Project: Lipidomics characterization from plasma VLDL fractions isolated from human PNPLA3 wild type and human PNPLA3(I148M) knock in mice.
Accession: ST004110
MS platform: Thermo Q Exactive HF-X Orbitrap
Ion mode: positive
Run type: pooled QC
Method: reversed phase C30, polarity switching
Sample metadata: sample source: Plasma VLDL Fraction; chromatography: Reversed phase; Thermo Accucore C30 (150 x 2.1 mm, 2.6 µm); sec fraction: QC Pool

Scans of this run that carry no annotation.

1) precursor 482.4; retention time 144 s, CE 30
mz 56.3 abund 20
mz 67.3 abund 20
mz 68.0 abund 21
mz 68.0 abund 24
mz 70.9 abund 27
mz 70.9 abund 22
mz 71.0 abund 26
mz 77.3 abund 27
mz 84.4 abund 20
mz 84.5 abund 22
mz 88.4 abund 20
mz 96.3 abund 22
mz 113.7 abund 25
mz 148.8 abund 21
mz 220.4 abund 21
mz 223.2 abund 100
mz 319.9 abund 24
mz 348.1 abund 23
mz 439.7 abund 24

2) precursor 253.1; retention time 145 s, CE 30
mz 50.9 abund 28
mz 51.6 abund 27
mz 58.4 abund 27
mz 64.4 abund 30
mz 71.0 abund 31
mz 81.6 abund 28
mz 84.4 abund 27
mz 91.9 abund 27
mz 92.8 abund 30
mz 101.7 abund 27
mz 107.5 abund 31
mz 129.9 abund 27
mz 198.9 abund 29
mz 223.9 abund 100

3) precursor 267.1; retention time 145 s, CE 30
mz 50.4 abund 14
mz 58.8 abund 14
mz 60.8 abund 15
mz 65.6 abund 13
mz 67.6 abund 13
mz 74.0 abund 16
mz 80.8 abund 15
mz 84.5 abund 15
mz 91.1 abund 16
mz 99.5 abund 14
mz 99.6 abund 15
mz 111.6 abund 14
mz 136.3 abund 15
mz 158.5 abund 16
mz 180.7 abund 17
mz 221.6 abund 100

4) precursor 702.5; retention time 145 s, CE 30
mz 54.2 abund 37
mz 65.4 abund 47
mz 66.5 abund 38
mz 71.0 abund 42
mz 77.2 abund 46
mz 81.1 abund 44
mz 92.6 abund 43
mz 92.7 abund 44
mz 99.6 abund 39
mz 102.1 abund 46
mz 143.7 abund 45
mz 214.7 abund 45
mz 225.1 abund 100
mz 239.8 abund 55
mz 265.4 abund 45
mz 332.7 abund 47
mz 333.9 abund 41
mz 417.9 abund 44

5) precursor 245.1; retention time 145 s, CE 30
mz 51.1 abund 32
mz 56.5 abund 36
mz 65.5 abund 36
mz 68.2 abund 37
mz 68.2 abund 39
mz 71.0 abund 42
mz 71.1 abund 41
mz 71.8 abund 36
mz 72.7 abund 36
mz 77.4 abund 40
mz 85.2 abund 35
mz 85.7 abund 39
mz 102.6 abund 40
mz 109.8 abund 39
mz 115.3 abund 43
mz 172.4 abund 45
mz 181.8 abund 41
mz 222.4 abund 100
mz 222.4 abund 70
mz 231.2 abund 44
mz 242.4 abund 46

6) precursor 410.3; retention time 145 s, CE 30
mz 55.1 abund 27
mz 58.2 abund 30
mz 60.2 abund 27
mz 61.0 abund 30
mz 61.6 abund 34
mz 68.4 abund 35
mz 68.6 abund 29
mz 68.7 abund 28
mz 77.5 abund 28
mz 89.1 abund 28
mz 91.6 abund 32
mz 93.7 abund 32
mz 151.7 abund 31
mz 183.5 abund 28
mz 221.9 abund 100
mz 221.9 abund 54
mz 226.3 abund 32
mz 252.9 abund 29
mz 298.7 abund 31
mz 301.5 abund 41
mz 356.3 abund 29
mz 388.9 abund 27

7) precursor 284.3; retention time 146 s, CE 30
mz 51.2 abund 46
mz 51.8 abund 41
mz 52.7 abund 43
mz 53.2 abund 41
mz 56.1 abund 43
mz 62.6 abund 44
mz 65.1 abund 49
mz 67.8 abund 52
mz 73.6 abund 45
mz 76.9 abund 50
mz 76.9 abund 53
mz 78.3 abund 43
mz 80.1 abund 46
mz 86.9 abund 42
mz 92.3 abund 44
mz 102.1 abund 48
mz 118.7 abund 44
mz 137.8 abund 42
mz 204.9 abund 47
mz 223.3 abund 49
mz 225.6 abund 100
mz 266.2 abund 50

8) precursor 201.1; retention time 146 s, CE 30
mz 53.9 abund 75
mz 60.2 abund 83
mz 62.6 abund 78
mz 62.7 abund 81
mz 65.2 abund 92
mz 67.8 abund 94
mz 67.9 abund 96
mz 70.7 abund 93
mz 70.7 abund 100
mz 73.6 abund 95
mz 77.0 abund 87
mz 78.6 abund 81
mz 92.3 abund 76
mz 109.6 abund 94
mz 126.5 abund 82
mz 129.3 abund 82
mz 132.1 abund 74
mz 136.5 abund 76
mz 141.0 abund 94
mz 192.2 abund 69
mz 195.1 abund 70
mz 196.2 abund 77

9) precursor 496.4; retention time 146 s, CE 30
mz 56.6 abund 26
mz 63.2 abund 26
mz 67.6 abund 25
mz 68.6 abund 28
mz 77.7 abund 27
mz 134.1 abund 27
mz 136.8 abund 29
mz 151.9 abund 25
mz 151.9 abund 25
mz 155.3 abund 25
mz 169.3 abund 26
mz 182.1 abund 33
mz 195.4 abund 27
mz 214.0 abund 25
mz 221.2 abund 50
mz 221.2 abund 100
mz 223.6 abund 27
mz 301.5 abund 42
mz 307.6 abund 27
mz 330.4 abund 29
mz 334.8 abund 31
mz 464.5 abund 29

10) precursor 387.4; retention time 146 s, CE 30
mz 56.1 abund 40
mz 61.1 abund 48
mz 62.8 abund 53
mz 77.2 abund 51
mz 79.9 abund 46
mz 87.7 abund 47
mz 88.4 abund 48
mz 97.3 abund 45
mz 103.1 abund 53
mz 108.6 abund 45
mz 115.1 abund 55
mz 153.4 abund 43
mz 157.8 abund 46
mz 160.2 abund 46
mz 197.5 abund 43
mz 222.8 abund 93
mz 222.8 abund 100
mz 301.5 abund 55
mz 349.9 abund 54
mz 376.1 abund 50
mz 377.0 abund 55

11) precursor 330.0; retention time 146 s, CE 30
mz 61.8 abund 15
mz 62.8 abund 13
mz 68.1 abund 15
mz 74.0 abund 12
mz 80.9 abund 14
mz 97.5 abund 12
mz 100.8 abund 12
mz 121.7 abund 12
mz 140.2 abund 13
mz 220.9 abund 100
mz 268.9 abund 14
mz 280.9 abund 12
mz 301.5 abund 39

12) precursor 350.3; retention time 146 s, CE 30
mz 62.5 abund 21
mz 62.8 abund 23
mz 62.9 abund 23
mz 70.8 abund 22
mz 70.9 abund 23
mz 71.0 abund 29
mz 77.3 abund 25
mz 77.3 abund 24
mz 83.6 abund 22
mz 87.9 abund 21
mz 100.8 abund 22
mz 111.5 abund 25
mz 155.3 abund 25
mz 163.4 abund 22
mz 168.7 abund 21
mz 180.2 abund 20
mz 222.7 abund 100
mz 225.7 abund 22
mz 301.5 abund 40

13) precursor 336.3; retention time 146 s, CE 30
mz 63.1 abund 47
mz 63.2 abund 40
mz 66.0 abund 43
mz 66.2 abund 46
mz 68.6 abund 42
mz 68.7 abund 46
mz 71.7 abund 47
mz 81.5 abund 42
mz 91.1 abund 54
mz 134.7 abund 62
mz 149.7 abund 65
mz 202.8 abund 48
mz 203.0 abund 45
mz 222.7 abund 100
mz 222.7 abund 69
mz 301.5 abund 59

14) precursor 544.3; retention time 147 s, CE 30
mz 54.2 abund 39
mz 60.7 abund 38
mz 62.8 abund 40
mz 62.9 abund 47
mz 62.9 abund 41
mz 62.9 abund 42
mz 68.2 abund 50
mz 70.9 abund 50
mz 71.1 abund 53
mz 89.2 abund 47
mz 105.0 abund 43
mz 121.8 abund 48
mz 125.8 abund 45
mz 150.4 abund 42
mz 212.3 abund 50
mz 212.5 abund 42
mz 225.1 abund 100
mz 273.1 abund 53
mz 302.1 abund 46

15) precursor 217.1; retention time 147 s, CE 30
mz 65.3 abund 68
mz 68.1 abund 100
mz 68.1 abund 71
mz 68.1 abund 68
mz 72.4 abund 76
mz 73.0 abund 69
mz 73.7 abund 80
mz 74.0 abund 77
mz 78.6 abund 83
mz 78.8 abund 80
mz 84.5 abund 65
mz 85.2 abund 66
mz 88.7 abund 72
mz 90.1 abund 75
mz 90.4 abund 70
mz 91.9 abund 67
mz 96.5 abund 77
mz 99.5 abund 68
mz 102.1 abund 75
mz 198.2 abund 84
mz 199.8 abund 87
mz 209.1 abund 72

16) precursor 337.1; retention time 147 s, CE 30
mz 50.9 abund 21
mz 51.8 abund 19
mz 54.6 abund 22
mz 60.5 abund 22
mz 60.6 abund 22
mz 65.5 abund 28
mz 65.5 abund 21
mz 68.2 abund 23
mz 75.7 abund 25
mz 77.3 abund 21
mz 77.4 abund 24
mz 86.1 abund 22
mz 101.7 abund 21
mz 113.5 abund 19
mz 167.4 abund 21
mz 168.9 abund 23
mz 187.2 abund 20
mz 220.8 abund 100
mz 220.8 abund 94
mz 229.0 abund 21
mz 269.1 abund 23
mz 301.5 abund 54

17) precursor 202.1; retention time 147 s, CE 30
mz 52.3 abund 70
mz 55.3 abund 69
mz 61.9 abund 66
mz 65.9 abund 75
mz 65.9 abund 79
mz 68.6 abund 100
mz 71.3 abund 64
mz 71.6 abund 71
mz 85.2 abund 92
mz 106.0 abund 65
mz 112.7 abund 74
mz 116.9 abund 69
mz 169.6 abund 75

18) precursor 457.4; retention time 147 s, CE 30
mz 52.8 abund 36
mz 62.7 abund 34
mz 65.2 abund 31
mz 65.3 abund 33
mz 65.4 abund 36
mz 68.0 abund 39
mz 68.1 abund 44
mz 70.9 abund 38
mz 74.6 abund 36
mz 83.2 abund 36
mz 84.4 abund 35
mz 108.4 abund 34
mz 108.6 abund 37
mz 114.5 abund 33
mz 115.3 abund 36
mz 119.4 abund 39
mz 192.9 abund 36
mz 203.6 abund 37
mz 205.2 abund 34
mz 222.9 abund 100
mz 228.0 abund 42
mz 301.5 abund 61

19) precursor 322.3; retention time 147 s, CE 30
mz 52.5 abund 54
mz 54.3 abund 48
mz 62.8 abund 47
mz 65.3 abund 61
mz 72.0 abund 54
mz 74.6 abund 50
mz 83.8 abund 48
mz 89.5 abund 48
mz 90.3 abund 49
mz 94.0 abund 55
mz 97.2 abund 52
mz 102.1 abund 50
mz 130.5 abund 49
mz 135.7 abund 49
mz 147.0 abund 51
mz 152.8 abund 51
mz 225.5 abund 63
mz 225.5 abund 100
mz 245.1 abund 49
mz 248.2 abund 64
mz 257.8 abund 54
mz 306.0 abund 59

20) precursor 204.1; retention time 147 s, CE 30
mz 50.9 abund 64
mz 57.2 abund 64
mz 62.8 abund 100
mz 75.6 abund 86
mz 77.0 abund 73
mz 91.1 abund 71
mz 101.1 abund 66
mz 101.9 abund 86
mz 109.3 abund 66
mz 123.0 abund 63
mz 126.4 abund 63
mz 131.8 abund 69
mz 132.6 abund 75
mz 140.9 abund 91
mz 181.6 abund 71
mz 194.4 abund 66

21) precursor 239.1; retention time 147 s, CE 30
mz 59.0 abund 51
mz 60.6 abund 53
mz 65.2 abund 60
mz 65.3 abund 58
mz 65.3 abund 47
mz 70.9 abund 65
mz 78.1 abund 59
mz 131.2 abund 57
mz 147.5 abund 52
mz 193.2 abund 60
mz 224.7 abund 65
mz 225.4 abund 100
mz 225.4 abund 75

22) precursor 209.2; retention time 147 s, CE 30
mz 54.4 abund 71
mz 56.1 abund 74
mz 58.7 abund 78
mz 61.0 abund 74
mz 63.4 abund 80
mz 65.8 abund 80
mz 66.0 abund 80
mz 66.0 abund 85
mz 66.0 abund 96
mz 107.3 abund 90
mz 142.3 abund 97
mz 173.6 abund 100
mz 205.6 abund 81
mz 207.0 abund 83

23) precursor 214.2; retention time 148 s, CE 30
mz 59.9 abund 85
mz 62.7 abund 90
mz 62.8 abund 79
mz 62.8 abund 96
mz 68.1 abund 87
mz 76.8 abund 81
mz 91.8 abund 84
mz 96.4 abund 88
mz 97.1 abund 78
mz 189.3 abund 84
mz 206.1 abund 100

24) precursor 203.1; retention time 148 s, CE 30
mz 59.4 abund 49
mz 60.0 abund 59
mz 62.9 abund 63
mz 62.9 abund 55
mz 62.9 abund 54
mz 65.4 abund 72
mz 65.4 abund 75
mz 68.0 abund 61
mz 68.1 abund 100
mz 68.1 abund 60
mz 71.0 abund 63
mz 74.0 abund 60
mz 86.5 abund 52
mz 97.3 abund 66
mz 167.4 abund 51
mz 168.0 abund 54

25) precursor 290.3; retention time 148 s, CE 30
mz 54.3 abund 57
mz 57.4 abund 50
mz 59.8 abund 57
mz 61.7 abund 58
mz 62.8 abund 58
mz 62.9 abund 50
mz 63.8 abund 59
mz 65.4 abund 59
mz 68.1 abund 58
mz 70.9 abund 79
mz 71.0 abund 79
mz 84.3 abund 55
mz 92.5 abund 55
mz 92.6 abund 51
mz 102.1 abund 72
mz 102.2 abund 59
mz 105.1 abund 57
mz 115.3 abund 70
mz 164.9 abund 56
mz 179.8 abund 63
mz 224.9 abund 100
mz 224.9 abund 95

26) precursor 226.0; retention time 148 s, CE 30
mz 53.5 abund 68
mz 53.8 abund 62
mz 60.4 abund 66
mz 62.8 abund 75
mz 74.0 abund 69
mz 77.2 abund 89
mz 134.3 abund 100
mz 139.0 abund 76

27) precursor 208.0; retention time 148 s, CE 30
mz 53.5 abund 81
mz 55.5 abund 69
mz 59.5 abund 79
mz 59.8 abund 85
mz 60.9 abund 100
mz 63.3 abund 77
mz 68.6 abund 86
mz 68.6 abund 72
mz 78.2 abund 77
mz 83.6 abund 88
mz 85.1 abund 83
mz 87.3 abund 77
mz 91.1 abund 78

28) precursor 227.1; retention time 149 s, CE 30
mz 50.2 abund 61
mz 52.3 abund 58
mz 55.1 abund 60
mz 61.0 abund 66
mz 63.4 abund 71
mz 63.4 abund 72
mz 68.6 abund 72
mz 74.6 abund 61
mz 77.9 abund 64
mz 87.6 abund 62
mz 91.1 abund 67
mz 103.4 abund 69
mz 110.9 abund 63
mz 186.7 abund 66
mz 224.8 abund 100

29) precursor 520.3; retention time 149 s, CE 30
mz 50.0 abund 17
mz 52.7 abund 17
mz 63.0 abund 17
mz 65.2 abund 17
mz 65.4 abund 16
mz 65.5 abund 14
mz 71.1 abund 18
mz 71.1 abund 15
mz 74.1 abund 15
mz 74.2 abund 18
mz 92.7 abund 15
mz 102.4 abund 16
mz 119.6 abund 18
mz 119.7 abund 20
mz 144.4 abund 16
mz 215.9 abund 19
mz 222.2 abund 100
mz 230.1 abund 16
mz 301.5 abund 28
mz 316.1 abund 18
mz 424.8 abund 22
mz 425.2 abund 18

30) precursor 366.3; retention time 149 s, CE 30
mz 56.5 abund 17
mz 57.3 abund 19
mz 58.5 abund 19
mz 65.5 abund 19
mz 68.1 abund 18
mz 74.1 abund 18
mz 74.3 abund 18
mz 77.3 abund 21
mz 77.4 abund 20
mz 77.4 abund 17
mz 80.8 abund 21
mz 83.3 abund 20
mz 109.1 abund 16
mz 149.2 abund 18
mz 157.4 abund 18
mz 164.8 abund 19
mz 221.5 abund 100
mz 278.0 abund 17
mz 278.9 abund 17
mz 301.5 abund 30
mz 345.6 abund 22
mz 350.5 abund 19

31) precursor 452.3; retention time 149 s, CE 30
mz 58.4 abund 19
mz 60.5 abund 26
mz 62.9 abund 18
mz 65.3 abund 16
mz 65.5 abund 17
mz 67.4 abund 18
mz 74.1 abund 23
mz 100.5 abund 18
mz 119.6 abund 19
mz 120.9 abund 17
mz 168.4 abund 18
mz 221.7 abund 100
mz 235.9 abund 17
mz 262.2 abund 20
mz 289.0 abund 22
mz 301.5 abund 36
mz 313.4 abund 20
mz 326.4 abund 19
mz 345.1 abund 22
mz 353.8 abund 25

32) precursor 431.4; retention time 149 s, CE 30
mz 53.4 abund 24
mz 55.7 abund 22
mz 56.2 abund 22
mz 63.4 abund 21
mz 67.6 abund 20
mz 71.7 abund 20
mz 77.2 abund 21
mz 91.1 abund 22
mz 102.1 abund 23
mz 103.2 abund 20
mz 110.9 abund 20
mz 116.3 abund 21
mz 138.8 abund 20
mz 173.6 abund 23
mz 195.6 abund 24
mz 203.8 abund 24
mz 211.8 abund 23
mz 221.7 abund 100
mz 221.7 abund 22
mz 270.3 abund 22
mz 301.5 abund 28
mz 373.9 abund 20

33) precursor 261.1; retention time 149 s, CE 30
mz 55.0 abund 13
mz 61.5 abund 13
mz 63.0 abund 14
mz 65.4 abund 17
mz 68.3 abund 12
mz 71.1 abund 13
mz 74.2 abund 13
mz 84.5 abund 15
mz 91.1 abund 14
mz 118.6 abund 14
mz 192.9 abund 13
mz 194.0 abund 14
mz 221.4 abund 100
mz 227.3 abund 15

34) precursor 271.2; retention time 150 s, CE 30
mz 54.8 abund 26
mz 55.2 abund 28
mz 64.2 abund 29
mz 65.3 abund 28
mz 66.4 abund 32
mz 68.1 abund 37
mz 73.9 abund 33
mz 81.9 abund 32
mz 84.0 abund 33
mz 84.6 abund 28
mz 88.4 abund 31
mz 91.1 abund 30
mz 92.5 abund 31
mz 92.8 abund 28
mz 99.5 abund 28
mz 102.1 abund 39
mz 108.5 abund 27
mz 126.8 abund 36
mz 216.6 abund 30
mz 221.9 abund 100
mz 221.9 abund 77

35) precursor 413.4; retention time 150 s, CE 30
mz 59.5 abund 15
mz 63.7 abund 13
mz 65.4 abund 16
mz 68.1 abund 25
mz 68.1 abund 16
mz 71.0 abund 15
mz 77.2 abund 15
mz 77.3 abund 14
mz 85.8 abund 16
mz 111.3 abund 15
mz 123.9 abund 16
mz 130.6 abund 14
mz 147.0 abund 16
mz 158.0 abund 15
mz 167.7 abund 15
mz 179.2 abund 15
mz 221.5 abund 100
mz 257.5 abund 16
mz 291.7 abund 16
mz 301.5 abund 29
mz 339.0 abund 15
mz 362.1 abund 17

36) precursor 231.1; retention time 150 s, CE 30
mz 50.5 abund 47
mz 51.3 abund 53
mz 57.5 abund 47
mz 74.1 abund 48
mz 79.3 abund 58
mz 122.7 abund 49
mz 224.2 abund 100
mz 224.2 abund 69

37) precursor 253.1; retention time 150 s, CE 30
mz 58.3 abund 22
mz 58.7 abund 22
mz 60.6 abund 27
mz 61.6 abund 20
mz 62.8 abund 21
mz 62.8 abund 22
mz 62.8 abund 27
mz 62.8 abund 24
mz 62.8 abund 20
mz 63.3 abund 21
mz 64.5 abund 24
mz 65.3 abund 22
mz 70.9 abund 31
mz 73.9 abund 25
mz 86.8 abund 22
mz 113.0 abund 26
mz 142.3 abund 22
mz 150.5 abund 21
mz 214.4 abund 25
mz 223.2 abund 100
mz 226.1 abund 28

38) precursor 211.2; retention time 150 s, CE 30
mz 53.9 abund 92
mz 56.5 abund 92
mz 58.5 abund 97
mz 61.0 abund 100
mz 65.8 abund 94
mz 65.9 abund 84
mz 66.0 abund 82
mz 68.6 abund 86
mz 71.6 abund 92
mz 71.6 abund 88
mz 71.9 abund 98
mz 74.6 abund 86
mz 77.9 abund 86
mz 87.2 abund 77
mz 89.1 abund 93
mz 105.8 abund 93
mz 120.6 abund 78
mz 132.9 abund 92
mz 145.5 abund 89
mz 151.2 abund 89
mz 201.5 abund 92

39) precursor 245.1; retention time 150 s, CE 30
mz 55.8 abund 20
mz 55.9 abund 21
mz 58.2 abund 21
mz 60.0 abund 21
mz 64.4 abund 22
mz 64.8 abund 23
mz 67.6 abund 24
mz 67.6 abund 23
mz 70.4 abund 21
mz 73.5 abund 21
mz 77.2 abund 21
mz 88.6 abund 24
mz 112.6 abund 20
mz 132.9 abund 22
mz 147.4 abund 22
mz 194.1 abund 22
mz 221.6 abund 47
mz 221.6 abund 100
mz 228.9 abund 22

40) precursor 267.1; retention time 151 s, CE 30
mz 57.1 abund 68
mz 59.5 abund 63
mz 60.0 abund 67
mz 60.5 abund 68
mz 61.5 abund 68
mz 62.4 abund 73
mz 64.9 abund 81
mz 66.5 abund 63
mz 67.5 abund 67
mz 67.9 abund 75
mz 73.6 abund 65
mz 75.2 abund 75
mz 102.1 abund 100
mz 127.6 abund 76
mz 136.0 abund 83
mz 208.0 abund 86
mz 243.4 abund 70

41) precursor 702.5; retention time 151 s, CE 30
mz 56.4 abund 46
mz 60.1 abund 48
mz 61.1 abund 46
mz 65.0 abund 45
mz 65.0 abund 50
mz 67.6 abund 45
mz 67.6 abund 55
mz 67.6 abund 63
mz 76.8 abund 61
mz 76.8 abund 47
mz 83.9 abund 50
mz 85.5 abund 49
mz 87.1 abund 47
mz 91.1 abund 48
mz 117.9 abund 50
mz 224.7 abund 100
mz 273.6 abund 50
mz 301.5 abund 68
mz 305.6 abund 48
mz 323.6 abund 50
mz 330.3 abund 51
mz 548.8 abund 62

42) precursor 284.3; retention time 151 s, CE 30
mz 52.4 abund 44
mz 62.7 abund 46
mz 63.8 abund 40
mz 64.3 abund 49
mz 64.9 abund 39
mz 65.2 abund 39
mz 65.3 abund 43
mz 88.4 abund 43
mz 96.9 abund 45
mz 103.3 abund 43
mz 136.0 abund 51
mz 155.9 abund 43
mz 179.1 abund 48
mz 196.9 abund 48
mz 225.6 abund 100

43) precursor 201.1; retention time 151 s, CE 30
mz 57.1 abund 59
mz 60.5 abund 56
mz 61.0 abund 57
mz 63.2 abund 52
mz 65.4 abund 58
mz 68.0 abund 71
mz 74.1 abund 100
mz 112.4 abund 58
mz 131.7 abund 67
mz 197.8 abund 67

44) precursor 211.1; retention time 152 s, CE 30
mz 50.1 abund 66
mz 52.4 abund 90
mz 53.5 abund 69
mz 53.9 abund 83
mz 56.0 abund 77
mz 65.1 abund 82
mz 65.4 abund 73
mz 65.4 abund 67
mz 68.2 abund 100
mz 74.0 abund 79
mz 77.3 abund 79
mz 77.7 abund 72
mz 85.1 abund 83
mz 98.0 abund 70
mz 108.2 abund 75
mz 111.0 abund 75
mz 126.3 abund 77
mz 137.7 abund 70
mz 139.6 abund 67
mz 155.7 abund 85
mz 194.2 abund 75
mz 200.8 abund 69

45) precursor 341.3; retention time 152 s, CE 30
mz 50.3 abund 25
mz 54.4 abund 25
mz 68.1 abund 34
mz 70.9 abund 31
mz 74.0 abund 33
mz 77.3 abund 33
mz 88.3 abund 33
mz 102.1 abund 25
mz 102.2 abund 31
mz 106.7 abund 26
mz 117.7 abund 26
mz 135.5 abund 26
mz 221.2 abund 78
mz 221.2 abund 100
mz 224.5 abund 29
mz 252.4 abund 32
mz 301.5 abund 56

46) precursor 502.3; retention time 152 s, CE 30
mz 52.2 abund 17
mz 52.7 abund 16
mz 54.6 abund 16
mz 56.5 abund 18
mz 57.4 abund 15
mz 63.4 abund 19
mz 66.0 abund 21
mz 66.0 abund 17
mz 66.9 abund 17
mz 68.1 abund 16
mz 81.6 abund 19
mz 89.3 abund 18
mz 105.6 abund 18
mz 134.7 abund 17
mz 215.4 abund 18
mz 221.2 abund 26
mz 221.2 abund 100
mz 221.2 abund 24
mz 282.1 abund 19
mz 301.5 abund 23
mz 318.4 abund 20
mz 423.1 abund 18

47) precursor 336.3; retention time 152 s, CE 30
mz 51.0 abund 28
mz 51.4 abund 30
mz 52.0 abund 29
mz 57.7 abund 30
mz 62.8 abund 29
mz 62.8 abund 34
mz 65.2 abund 29
mz 65.4 abund 32
mz 65.5 abund 30
mz 68.5 abund 34
mz 74.1 abund 32
mz 77.3 abund 42
mz 89.4 abund 32
mz 94.0 abund 32
mz 115.3 abund 33
mz 117.1 abund 30
mz 161.9 abund 32
mz 204.4 abund 35
mz 222.8 abund 100
mz 322.3 abund 34

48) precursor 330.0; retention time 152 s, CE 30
mz 58.7 abund 18
mz 62.9 abund 25
mz 65.3 abund 19
mz 68.1 abund 23
mz 68.8 abund 22
mz 73.9 abund 22
mz 107.4 abund 21
mz 132.0 abund 21
mz 161.7 abund 19
mz 182.4 abund 19
mz 222.6 abund 100
mz 301.5 abund 31

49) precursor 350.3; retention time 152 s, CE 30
mz 51.2 abund 24
mz 58.5 abund 23
mz 60.5 abund 23
mz 65.4 abund 23
mz 68.1 abund 26
mz 68.1 abund 24
mz 68.1 abund 23
mz 71.0 abund 22
mz 80.8 abund 26
mz 80.8 abund 22
mz 87.3 abund 26
mz 114.8 abund 24
mz 123.4 abund 24
mz 127.4 abund 25
mz 144.5 abund 25
mz 150.2 abund 23
mz 166.7 abund 24
mz 173.3 abund 26
mz 197.2 abund 27
mz 221.2 abund 67
mz 221.2 abund 100
mz 301.5 abund 40

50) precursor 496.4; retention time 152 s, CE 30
mz 50.9 abund 31
mz 58.8 abund 29
mz 58.9 abund 31
mz 63.4 abund 31
mz 74.2 abund 29
mz 105.6 abund 29
mz 110.0 abund 31
mz 131.1 abund 31
mz 150.9 abund 31
mz 151.3 abund 28
mz 156.0 abund 32
mz 162.6 abund 30
mz 214.5 abund 30
mz 221.2 abund 77
mz 221.2 abund 100
mz 254.5 abund 28
mz 263.5 abund 31
mz 266.5 abund 30
mz 301.5 abund 48
mz 324.7 abund 33
mz 410.7 abund 32
mz 410.8 abund 32

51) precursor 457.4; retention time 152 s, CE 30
mz 65.3 abund 57
mz 65.3 abund 51
mz 65.5 abund 42
mz 68.0 abund 53
mz 78.5 abund 46
mz 89.1 abund 45
mz 123.8 abund 48
mz 125.0 abund 48
mz 127.6 abund 48
mz 134.4 abund 42
mz 148.4 abund 54
mz 150.5 abund 55
mz 222.7 abund 100
mz 222.7 abund 83
mz 231.6 abund 51
mz 255.2 abund 47
mz 255.2 abund 41
mz 266.5 abund 46
mz 301.5 abund 66
mz 355.2 abund 50
mz 413.0 abund 46
mz 424.6 abund 51

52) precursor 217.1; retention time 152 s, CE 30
mz 54.7 abund 70
mz 59.2 abund 77
mz 60.5 abund 65
mz 61.8 abund 87
mz 65.2 abund 65
mz 65.4 abund 100
mz 65.5 abund 76
mz 68.1 abund 75
mz 68.2 abund 88
mz 68.2 abund 81
mz 88.5 abund 74
mz 98.5 abund 72
mz 100.1 abund 84
mz 100.2 abund 72
mz 102.1 abund 74
mz 107.2 abund 72
mz 127.8 abund 84
mz 173.5 abund 87

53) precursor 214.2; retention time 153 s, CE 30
mz 55.4 abund 83
mz 61.5 abund 98
mz 63.0 abund 77
mz 68.1 abund 77
mz 70.9 abund 100
mz 72.3 abund 79
mz 77.2 abund 70
mz 80.9 abund 81
mz 81.1 abund 82
mz 89.7 abund 69
mz 92.5 abund 73
mz 162.4 abund 78

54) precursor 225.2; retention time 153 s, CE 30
mz 52.5 abund 39
mz 62.7 abund 41
mz 62.8 abund 43
mz 64.9 abund 41
mz 68.0 abund 41
mz 68.0 abund 45
mz 74.0 abund 38
mz 79.9 abund 39
mz 83.4 abund 37
mz 132.3 abund 46
mz 151.8 abund 40
mz 175.5 abund 41
mz 225.5 abund 100

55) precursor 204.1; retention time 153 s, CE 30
mz 53.9 abund 78
mz 57.8 abund 76
mz 62.8 abund 100
mz 65.4 abund 83
mz 65.8 abund 77
mz 67.1 abund 70
mz 80.7 abund 79
mz 92.7 abund 76
mz 104.4 abund 76
mz 111.6 abund 76
mz 125.9 abund 68
mz 150.2 abund 78
mz 151.2 abund 75
mz 154.6 abund 72
mz 155.6 abund 82
mz 159.4 abund 91
mz 175.4 abund 78
mz 176.0 abund 75

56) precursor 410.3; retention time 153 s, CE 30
mz 51.6 abund 17
mz 56.6 abund 17
mz 57.6 abund 18
mz 63.5 abund 18
mz 64.4 abund 18
mz 68.4 abund 18
mz 72.5 abund 19
mz 74.8 abund 17
mz 97.6 abund 18
mz 101.8 abund 20
mz 118.5 abund 17
mz 125.3 abund 19
mz 128.0 abund 17
mz 136.3 abund 22
mz 151.5 abund 17
mz 153.9 abund 18
mz 166.6 abund 18
mz 221.9 abund 100
mz 221.9 abund 21
mz 301.5 abund 25

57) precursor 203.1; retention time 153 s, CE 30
mz 51.0 abund 78
mz 58.4 abund 86
mz 60.5 abund 78
mz 60.5 abund 79
mz 61.1 abund 85
mz 62.9 abund 75
mz 66.7 abund 80
mz 74.0 abund 80
mz 78.9 abund 89
mz 84.5 abund 85
mz 95.5 abund 89
mz 96.1 abund 81
mz 97.1 abund 80
mz 128.2 abund 87
mz 152.1 abund 81
mz 154.4 abund 83
mz 166.7 abund 88
mz 167.2 abund 100

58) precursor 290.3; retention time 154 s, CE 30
mz 54.6 abund 39
mz 57.0 abund 34
mz 59.7 abund 35
mz 60.9 abund 33
mz 61.2 abund 35
mz 62.9 abund 42
mz 66.7 abund 33
mz 71.0 abund 34
mz 74.1 abund 33
mz 82.6 abund 35
mz 88.5 abund 35
mz 89.2 abund 35
mz 108.5 abund 33
mz 113.5 abund 40
mz 162.0 abund 33
mz 167.0 abund 34
mz 171.6 abund 35
mz 198.1 abund 33
mz 222.4 abund 100
mz 222.4 abund 73
mz 227.7 abund 35
mz 283.6 abund 41

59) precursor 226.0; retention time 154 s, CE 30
mz 54.0 abund 74
mz 55.7 abund 79
mz 60.9 abund 94
mz 63.3 abund 84
mz 65.9 abund 85
mz 68.6 abund 79
mz 68.6 abund 93
mz 68.6 abund 86
mz 71.5 abund 86
mz 72.6 abund 77
mz 73.8 abund 100
mz 89.0 abund 74
mz 89.0 abund 83
mz 98.0 abund 83
mz 98.0 abund 84
mz 120.3 abund 87
mz 149.6 abund 81
mz 151.3 abund 82
mz 154.7 abund 84
mz 170.0 abund 82
mz 183.7 abund 75
mz 196.1 abund 79

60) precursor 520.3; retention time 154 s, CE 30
mz 56.1 abund 22
mz 56.4 abund 25
mz 58.7 abund 22
mz 60.7 abund 23
mz 63.0 abund 23
mz 66.5 abund 20
mz 66.9 abund 22
mz 68.2 abund 22
mz 84.5 abund 29
mz 86.2 abund 24
mz 102.7 abund 23
mz 108.0 abund 22
mz 190.0 abund 24
mz 211.0 abund 21
mz 218.9 abund 26
mz 220.2 abund 26
mz 221.1 abund 68
mz 221.1 abund 100
mz 239.4 abund 25
mz 281.5 abund 23
mz 301.5 abund 27
mz 424.7 abund 25
